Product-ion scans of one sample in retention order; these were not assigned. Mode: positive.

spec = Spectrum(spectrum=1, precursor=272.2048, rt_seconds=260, Mz=[272.203, 270.187, 198.092, 188.071, 186.089, 185.082, 184.076, 175.063, 173.081, 172.076, 168.081, 160.072, 159.069, 158.061], i=[10000, 3376, 293, 135, 779, 1652, 2927, 332, 515, 1954, 422, 737, 4307, 206])

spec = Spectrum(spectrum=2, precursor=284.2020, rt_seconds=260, Mz=[284.202, 268.169, 254.153, 240.139, 226.120, 225.110, 212.107, 202.088, 200.073, 199.095, 198.090, 196.074, 189.077, 188.072, 186.064, 185.086, 184.075, 183.068, 176.072, 175.062, 174.054, 173.083, 172.075, 170.067, 168.081, 162.054, 160.075, 159.068, 158.059, 156.081, 155.075, 146.061, 145.055, 132.047, 130.064, 116.051], i=[3823, 743, 537, 1619, 1359, 531, 2240, 864, 670, 1063, 10000, 809, 405, 966, 2289, 1787, 6992, 2131, 1075, 1486, 827, 634, 2252, 676, 701, 2041, 1274, 5664, 2644, 887, 701, 1202, 495, 441, 1129, 386])

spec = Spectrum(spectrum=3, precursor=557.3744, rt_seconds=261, Mz=[555.219, 519.191, 489.012, 389.199, 289.204, 288.195, 287.182, 286.181, 284.202, 274.204, 273.213, 272.201, 271.192, 270.186, 268.160, 228.133, 185.086, 172.082, 160.080], i=[319, 319, 308, 308, 531, 6470, 1212, 6016, 563, 372, 1498, 10000, 1976, 7100, 574, 446, 351, 542, 319])

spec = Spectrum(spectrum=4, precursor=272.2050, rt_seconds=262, Mz=[272.203, 270.188, 198.091, 186.089, 185.082, 184.077, 175.062, 173.081, 172.077, 169.084, 168.082, 160.072, 159.069], i=[10000, 3989, 213, 723, 1619, 2825, 238, 507, 2040, 122, 354, 710, 3875])

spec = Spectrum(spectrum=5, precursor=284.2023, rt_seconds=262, Mz=[284.201, 268.171, 254.165, 242.157, 240.143, 226.124, 212.106, 210.093, 202.087, 200.088, 199.094, 198.091, 197.079, 196.075, 188.070, 186.084, 185.086, 184.075, 183.069, 176.076, 175.061, 174.056, 173.083, 172.075, 171.069, 170.068, 162.055, 161.069, 160.077, 159.068, 158.059, 156.083, 146.059, 144.041, 132.051, 130.068], i=[3997, 1281, 367, 359, 1198, 981, 2261, 539, 920, 471, 1991, 10000, 524, 883, 2013, 2238, 3225, 8726, 3040, 344, 2673, 1489, 778, 2522, 449, 412, 3279, 382, 1781, 8691, 2462, 995, 576, 434, 359, 554])

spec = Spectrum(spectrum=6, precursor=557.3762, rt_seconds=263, Mz=[291.063, 289.199, 288.197, 286.180, 284.205, 273.206, 272.202, 271.190, 270.184, 259.046, 235.107, 199.804, 187.095, 185.084, 160.072], i=[342, 2094, 10000, 3689, 622, 674, 7939, 1420, 9780, 332, 383, 342, 477, 487, 321])

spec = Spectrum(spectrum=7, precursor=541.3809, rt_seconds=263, Mz=[288.197, 273.204, 272.201, 271.193, 270.186, 185.079], i=[419, 1892, 10000, 1467, 8623, 336])

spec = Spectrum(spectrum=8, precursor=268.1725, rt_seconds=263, Mz=[198.092, 186.092, 185.084, 184.076, 172.076, 168.082, 159.068], i=[886, 1044, 5562, 10000, 1810, 1349, 3164])

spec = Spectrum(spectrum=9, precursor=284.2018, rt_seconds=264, Mz=[268.169, 254.154, 240.139, 226.126, 216.134, 212.108, 202.084, 199.094, 198.092, 196.080, 188.072, 186.058, 185.084, 184.076, 183.068, 176.070, 175.065, 174.056, 172.076, 171.069, 170.064, 169.089, 168.083, 167.072, 162.054, 160.073, 159.068, 158.060, 156.081, 154.065, 146.060, 145.053, 144.044, 130.064, 116.049], i=[517, 443, 2505, 1418, 341, 2959, 1023, 1293, 10000, 525, 1266, 1846, 2308, 7354, 3433, 1023, 1399, 1395, 2734, 541, 623, 325, 474, 333, 2512, 1152, 6177, 2383, 1203, 760, 1074, 431, 313, 701, 533])

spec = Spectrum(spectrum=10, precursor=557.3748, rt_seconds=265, Mz=[546.751, 289.204, 288.194, 287.186, 286.183, 285.213, 284.195, 273.207, 272.200, 271.190, 270.186, 198.092, 187.084, 159.068], i=[325, 484, 5312, 1743, 10000, 369, 398, 1193, 9229, 2573, 9048, 354, 304, 651])

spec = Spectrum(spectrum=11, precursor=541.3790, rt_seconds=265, Mz=[286.178, 273.206, 272.199, 271.191, 270.186, 159.068], i=[812, 2109, 8789, 2656, 10000, 371])

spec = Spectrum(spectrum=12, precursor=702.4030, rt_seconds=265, Mz=[289.203, 288.195, 287.187, 286.180], i=[1381, 6016, 1541, 10000])

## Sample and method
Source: Pseudomonas aeruginosa
MS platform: microTOF LC
This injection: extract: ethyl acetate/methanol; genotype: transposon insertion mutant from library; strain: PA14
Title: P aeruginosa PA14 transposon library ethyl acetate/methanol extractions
